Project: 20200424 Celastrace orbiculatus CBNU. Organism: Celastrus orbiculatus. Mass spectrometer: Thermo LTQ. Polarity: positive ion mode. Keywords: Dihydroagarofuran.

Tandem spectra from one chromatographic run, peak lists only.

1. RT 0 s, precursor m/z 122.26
mz,intensity
101.89,100
110.74,20
109.96,12
80.84,8
100.88,7
104.89,6

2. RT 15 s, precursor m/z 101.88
mz,intensity
90.31,100
81.36,71
99.18,10

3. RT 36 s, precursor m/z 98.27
mz,intensity
98.29,100
89.40,88
88.79,11

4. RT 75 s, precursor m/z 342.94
mz,intensity
325.02,100
289.08,29
306.89,13
277.09,9
144.96,9
163.01,9
126.99,7
258.98,4

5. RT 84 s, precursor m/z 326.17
mz,intensity
308.15,100
280.19,23
181.99,20
298.23,17
194.10,7
164.96,5

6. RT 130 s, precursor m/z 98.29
mz,intensity
98.28,100
89.41,83
88.77,14

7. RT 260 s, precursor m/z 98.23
mz,intensity
98.19,100
89.40,92
88.78,15

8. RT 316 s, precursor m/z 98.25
mz,intensity
98.23,100
89.41,72
88.78,14

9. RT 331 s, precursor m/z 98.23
mz,intensity
89.29,100
98.38,75

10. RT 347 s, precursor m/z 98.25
mz,intensity
98.33,100
89.35,72

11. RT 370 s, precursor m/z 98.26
mz,intensity
98.27,100
89.40,85
88.75,17

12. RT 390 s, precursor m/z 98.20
mz,intensity
98.20,100
89.37,66
88.74,14

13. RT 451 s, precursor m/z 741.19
mz,intensity
433.25,100
287.09,58
579.32,21
595.25,13

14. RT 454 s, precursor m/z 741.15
mz,intensity
433.16,100
287.07,58
579.26,20
595.24,14

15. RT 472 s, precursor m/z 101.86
mz,intensity
90.24,100
81.35,80
99.11,10

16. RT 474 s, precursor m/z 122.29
mz,intensity
101.84,100
110.76,18
110.12,12
80.83,7
104.85,5
78.82,4

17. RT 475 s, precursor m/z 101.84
mz,intensity
90.33,100
81.27,79
99.24,10

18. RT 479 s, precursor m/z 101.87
mz,intensity
90.23,100
81.38,72
99.20,11

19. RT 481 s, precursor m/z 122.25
mz,intensity
101.92,100
110.62,29
101.27,12
80.81,11
104.84,9
109.78,8
78.88,6

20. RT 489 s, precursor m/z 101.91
mz,intensity
90.32,100
81.35,73
99.18,10

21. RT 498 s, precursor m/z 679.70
mz,intensity
661.66,100
662.65,31
435.40,18
336.32,5
436.43,5
453.45,5
209.19,5

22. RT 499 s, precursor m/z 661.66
mz,intensity
643.65,100
452.48,78
562.55,59
436.42,41
644.64,29
336.26,29
435.50,28
453.42,25
326.41,24
337.28,22

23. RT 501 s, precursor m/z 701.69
mz,intensity
701.66,100
683.62,11
684.65,10
657.63,2
658.70,1
591.69,1
457.46,1
592.74,1
493.46,1
458.39,1

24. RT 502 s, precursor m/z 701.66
mz,intensity
701.65,100
683.63,12
684.70,7
657.71,2
591.72,1
658.69,1
457.43,1
592.77,1

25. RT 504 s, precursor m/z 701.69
mz,intensity
701.65,100
683.63,12
684.66,9
657.64,3
658.66,2
457.44,1
591.64,1
592.68,1
458.52,1
493.44,1

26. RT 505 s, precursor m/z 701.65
mz,intensity
701.65,100
683.62,12
684.71,7
657.65,3
457.50,2
591.69,1
658.64,1
592.62,1

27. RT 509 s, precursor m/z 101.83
mz,intensity
90.33,100
81.36,82
99.15,11

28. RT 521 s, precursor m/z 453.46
mz,intensity
444.63,100
390.08,26
340.45,13
337.26,8
210.13,6
435.59,5
445.59,5
381.00,5

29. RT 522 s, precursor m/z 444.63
mz,intensity
435.62,100
394.81,23
381.11,17
336.30,16
210.12,12
331.27,12
226.30,11
332.02,9
395.48,8
337.33,8

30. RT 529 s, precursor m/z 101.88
mz,intensity
90.30,100
81.34,68
99.15,10

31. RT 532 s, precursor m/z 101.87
mz,intensity
90.30,100
81.30,76
99.08,13

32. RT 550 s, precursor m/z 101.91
mz,intensity
90.31,100
81.35,80
99.19,11

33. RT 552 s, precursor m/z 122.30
mz,intensity
101.87,100
110.84,17
110.17,11
80.87,5

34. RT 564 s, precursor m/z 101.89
mz,intensity
90.27,100
81.37,80
99.15,10

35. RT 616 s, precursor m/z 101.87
mz,intensity
90.28,100
81.38,79
99.16,11

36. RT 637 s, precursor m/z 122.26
mz,intensity
101.86,100
110.79,15
110.16,11
80.84,6
104.89,6
78.91,5

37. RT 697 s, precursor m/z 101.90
mz,intensity
90.31,100
81.39,84
99.14,10

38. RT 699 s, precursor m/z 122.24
mz,intensity
101.89,100
110.75,22
80.85,12
104.84,10
109.99,10
78.87,8
100.97,7

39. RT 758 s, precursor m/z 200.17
mz,intensity
158.88,100
70.88,35
84.91,23
200.19,8
176.83,6

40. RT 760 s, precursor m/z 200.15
mz,intensity
158.84,100
70.87,18
84.94,14
200.17,4

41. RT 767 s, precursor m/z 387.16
mz,intensity
281.10,100
263.10,43
369.23,27
265.14,26
126.86,21
118.92,16
233.16,14
144.99,11
245.05,10
136.91,7

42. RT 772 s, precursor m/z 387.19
mz,intensity
281.20,100
263.02,46
369.27,32
265.14,23
126.93,22
118.93,16
233.13,14
245.10,9
144.84,6
203.16,5

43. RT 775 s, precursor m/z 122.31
mz,intensity
101.90,100
110.20,12
110.85,12
80.82,5
104.91,4

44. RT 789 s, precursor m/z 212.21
mz,intensity
212.19,100
96.98,28
68.90,23
194.12,13
71.95,13
184.12,13
137.83,10
169.15,10
82.86,9
163.80,7

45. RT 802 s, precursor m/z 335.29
mz,intensity
317.37,100
243.25,61
261.25,52
173.04,21
144.95,19
149.03,13
161.14,13
135.07,13
133.02,12
158.97,11

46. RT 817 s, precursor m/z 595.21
mz,intensity
577.49,100
335.38,51
559.40,21
576.83,20
243.22,4

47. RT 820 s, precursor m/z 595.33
mz,intensity
577.33,100
335.39,39
559.42,21

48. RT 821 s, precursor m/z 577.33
mz,intensity
335.31,100
559.39,83
317.23,23
243.13,14
415.36,13
261.25,11

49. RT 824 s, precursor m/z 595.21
mz,intensity
577.30,100
335.30,43
559.46,21
317.26,4

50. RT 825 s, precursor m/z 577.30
mz,intensity
335.39,100
559.41,82
317.23,28
415.48,11
261.25,8
243.26,6

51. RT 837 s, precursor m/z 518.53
mz,intensity
500.41,100
183.97,19
501.44,10

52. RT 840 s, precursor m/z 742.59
mz,intensity
675.59,100
657.51,82
449.38,16
639.50,14
461.43,7
674.97,7

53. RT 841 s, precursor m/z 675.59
mz,intensity
657.52,100
639.62,29
449.36,14
621.58,13
515.37,8
461.47,7
405.39,6
265.21,5
603.68,4

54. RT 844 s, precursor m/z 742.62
mz,intensity
675.56,100
657.49,75
449.38,16
639.52,12
461.45,6

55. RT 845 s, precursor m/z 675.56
mz,intensity
657.53,100
639.60,35
621.60,13
449.28,9
461.48,7
265.20,7
515.41,6

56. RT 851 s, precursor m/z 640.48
mz,intensity
622.40,100
556.43,58
604.38,44
586.42,12
538.44,8

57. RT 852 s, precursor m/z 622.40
mz,intensity
556.43,100
604.39,99
538.36,29
586.50,24
337.25,12
286.19,7
544.43,4

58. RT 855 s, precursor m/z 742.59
mz,intensity
675.56,100
657.51,78
449.32,13
639.54,11
461.44,6

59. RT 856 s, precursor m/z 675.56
mz,intensity
657.54,100
639.59,35
621.66,14
449.44,12
461.46,7
265.25,6
515.43,5
405.24,4

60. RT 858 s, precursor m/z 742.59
mz,intensity
675.51,100
657.51,74
449.39,15
639.51,11
461.36,6

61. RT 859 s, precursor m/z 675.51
mz,intensity
657.54,100
639.57,31
621.56,12
449.38,12
461.45,8
515.52,6
405.32,4

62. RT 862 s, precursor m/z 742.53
mz,intensity
675.48,100
657.52,77
449.33,14
639.57,13
461.42,5

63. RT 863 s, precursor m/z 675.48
mz,intensity
657.60,100
639.60,32
621.51,12
449.45,10
461.42,9
405.39,6
515.51,6
265.17,5

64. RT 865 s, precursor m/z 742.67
mz,intensity
675.49,100
657.52,74
449.39,13
639.49,12
461.42,5

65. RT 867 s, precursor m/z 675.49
mz,intensity
657.48,100
639.61,28
449.42,11
621.57,11
461.43,9
515.54,8
265.24,6
405.36,4

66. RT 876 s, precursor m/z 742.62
mz,intensity
675.48,100
657.50,70
449.42,13
639.51,11
461.47,4

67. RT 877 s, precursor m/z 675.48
mz,intensity
657.53,100
639.51,29
449.41,12
621.61,11
515.49,9
461.37,8
265.19,5
405.36,5

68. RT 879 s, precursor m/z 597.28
mz,intensity
579.31,100
561.47,28
337.40,18
335.11,4

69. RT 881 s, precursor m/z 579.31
mz,intensity
561.46,100
337.34,57
335.12,14
317.13,11

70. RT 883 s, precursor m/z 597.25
mz,intensity
579.32,100
561.37,28
337.39,18
335.22,5

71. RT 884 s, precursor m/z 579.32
mz,intensity
561.47,100
337.35,51
335.19,11
317.09,8

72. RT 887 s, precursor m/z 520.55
mz,intensity
502.43,100
183.99,20
503.55,12

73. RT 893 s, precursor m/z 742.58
mz,intensity
675.49,100
657.57,70
449.38,13
639.53,11
461.46,5

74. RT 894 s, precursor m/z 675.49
mz,intensity
657.61,100
639.58,31
621.60,12
449.42,11
515.39,8
461.43,8
405.33,7
265.13,6
603.61,5

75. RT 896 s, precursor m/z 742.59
mz,intensity
675.49,100
657.50,68
449.34,13
639.62,13

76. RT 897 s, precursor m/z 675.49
mz,intensity
657.54,100
639.51,29
621.61,13
449.38,8
461.47,8
515.47,6
405.37,5
265.26,4

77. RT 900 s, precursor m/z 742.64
mz,intensity
675.48,100
657.50,70
449.32,12
639.50,11
461.37,4

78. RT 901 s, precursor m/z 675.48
mz,intensity
657.52,100
639.54,32
449.43,12
621.51,12
461.46,7
515.55,6
405.31,5
265.11,4

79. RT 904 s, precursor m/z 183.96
mz,intensity
85.84,100
124.92,31
59.81,13

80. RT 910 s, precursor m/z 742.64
mz,intensity
675.51,100
657.48,70
449.40,13
639.52,11
461.46,5

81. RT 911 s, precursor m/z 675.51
mz,intensity
657.55,100
639.51,30
621.55,11
461.39,10
449.29,10
515.44,7
265.20,6
405.25,6
603.67,5

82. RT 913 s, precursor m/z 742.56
mz,intensity
675.48,100
657.51,68
449.40,13
639.50,10
461.41,4

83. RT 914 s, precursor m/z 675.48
mz,intensity
657.56,100
639.59,31
449.40,13
621.50,12
461.32,12
515.51,8
405.25,5
265.25,5

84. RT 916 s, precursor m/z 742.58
mz,intensity
675.54,100
657.52,72
449.33,12
639.51,11
689.44,4

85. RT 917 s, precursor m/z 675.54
mz,intensity
657.55,100
639.52,27
621.51,13
449.36,11
461.39,7
515.50,6
265.26,5
405.47,4
603.63,4

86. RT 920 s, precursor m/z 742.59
mz,intensity
675.50,100
657.49,66
449.33,11
639.47,10
461.42,4

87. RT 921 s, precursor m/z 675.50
mz,intensity
657.52,100
639.61,32
621.60,15
449.28,11
515.49,8
461.28,5
265.22,4

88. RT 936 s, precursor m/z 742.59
mz,intensity
675.58,100
657.49,69
449.35,14
639.46,13

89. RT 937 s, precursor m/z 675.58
mz,intensity
657.54,100
639.52,32
621.62,13
449.40,10
461.41,9
515.46,6
405.43,4
497.50,4

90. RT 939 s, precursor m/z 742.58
mz,intensity
675.48,100
657.49,69
449.42,13
639.60,12

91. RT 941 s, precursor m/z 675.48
mz,intensity
657.58,100
639.50,33
621.57,12
449.42,11
461.48,9
515.46,7
405.38,5
265.22,5
603.65,5

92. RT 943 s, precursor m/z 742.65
mz,intensity
675.48,100
657.52,69
449.35,15
639.60,13

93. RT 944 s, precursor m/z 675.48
mz,intensity
657.50,100
639.63,30
621.61,12
461.46,11
449.39,10
515.43,7
265.21,5

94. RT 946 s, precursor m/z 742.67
mz,intensity
675.53,100
657.49,65
449.31,12
639.58,10
461.45,4

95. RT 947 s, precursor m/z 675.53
mz,intensity
657.60,100
639.63,23
449.44,12
621.60,9
515.41,8
461.35,7
265.28,7

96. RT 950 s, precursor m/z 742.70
mz,intensity
675.49,100
657.49,65
449.41,13
639.52,10
461.47,4

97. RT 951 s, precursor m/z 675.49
mz,intensity
657.60,100
639.52,33
449.40,14
621.57,9
515.48,8
461.28,8
265.19,5
405.37,5

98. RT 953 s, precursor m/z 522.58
mz,intensity
504.47,100
184.05,19
505.44,11

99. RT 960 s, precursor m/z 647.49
mz,intensity
277.24,100
535.43,70
603.52,37
321.21,34
559.38,32
309.21,20
235.10,15
279.13,14
299.36,12
255.25,12

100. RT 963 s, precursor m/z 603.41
mz,intensity
277.20,100
491.40,86
321.25,66
233.23,31
559.47,29
515.45,27
309.10,16
403.34,15
299.26,14
447.30,12

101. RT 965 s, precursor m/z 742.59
mz,intensity
675.50,100
657.58,70
449.32,13
639.57,12
461.44,5
689.47,4

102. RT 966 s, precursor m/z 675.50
mz,intensity
657.57,100
639.62,35
621.60,14
449.43,13
461.44,9
515.50,7
265.19,6
405.41,5

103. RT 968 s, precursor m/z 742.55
mz,intensity
675.51,100
657.51,68
449.42,12
639.47,10
461.45,4

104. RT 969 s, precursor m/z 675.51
mz,intensity
657.60,100
639.51,28
621.54,12
449.40,10
461.42,8
515.50,7
405.37,5

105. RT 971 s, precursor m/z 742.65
mz,intensity
675.51,100
657.50,73
449.42,13
639.52,11
689.45,4

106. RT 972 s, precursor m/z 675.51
mz,intensity
657.56,100
639.52,35
449.44,14
621.62,11
461.43,10
515.45,10
265.26,5
405.41,5

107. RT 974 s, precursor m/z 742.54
mz,intensity
675.56,100
657.59,71
449.39,13
639.56,12
461.44,4

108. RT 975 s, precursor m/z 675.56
mz,intensity
657.55,100
639.61,33
449.41,13
461.49,11
621.52,10
265.28,7
515.50,5
405.31,5

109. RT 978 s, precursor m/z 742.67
mz,intensity
675.50,100
657.57,70
449.40,14
639.53,11
461.42,5

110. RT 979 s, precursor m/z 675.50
mz,intensity
657.60,100
639.59,28
449.40,14
621.60,9
461.39,8
515.46,7
405.38,5

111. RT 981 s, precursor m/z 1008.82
mz,intensity
657.60,100
941.72,90
639.58,89
923.71,77
449.39,48
727.64,47
621.60,42
959.74,11
603.52,11
515.42,9

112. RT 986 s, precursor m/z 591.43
mz,intensity
547.50,100
503.49,94
265.16,73
353.33,58
221.11,53
309.15,43
177.04,39
371.42,30
415.49,26
485.25,21

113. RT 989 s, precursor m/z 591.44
mz,intensity
353.28,100
547.46,75
503.51,65
309.12,58
177.00,51
397.33,50
221.24,48
485.34,42
265.24,35
371.42,35

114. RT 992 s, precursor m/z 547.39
mz,intensity
503.42,100
221.07,95
176.97,91
459.33,85
265.15,68
353.31,68
309.22,53
415.28,41
397.20,38
529.45,34

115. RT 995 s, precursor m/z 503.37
mz,intensity
459.43,100
177.00,70
415.44,60
265.19,56
309.23,53
221.08,48
353.19,23
397.22,18
371.31,16
175.04,15

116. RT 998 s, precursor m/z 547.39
mz,intensity
177.01,100
503.35,83
459.29,78
221.15,69
309.14,61
265.18,56
353.21,51
415.51,49
371.43,40
397.15,25

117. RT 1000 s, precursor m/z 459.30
mz,intensity
177.00,100
415.41,63
132.92,61
371.35,60
221.14,53
265.17,42
353.20,27
441.32,24
309.21,19
327.33,16

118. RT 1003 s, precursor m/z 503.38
mz,intensity
459.37,100
176.96,99
415.39,69
221.12,57
265.17,47
397.33,33
353.24,31
309.15,28
371.39,24
327.27,22
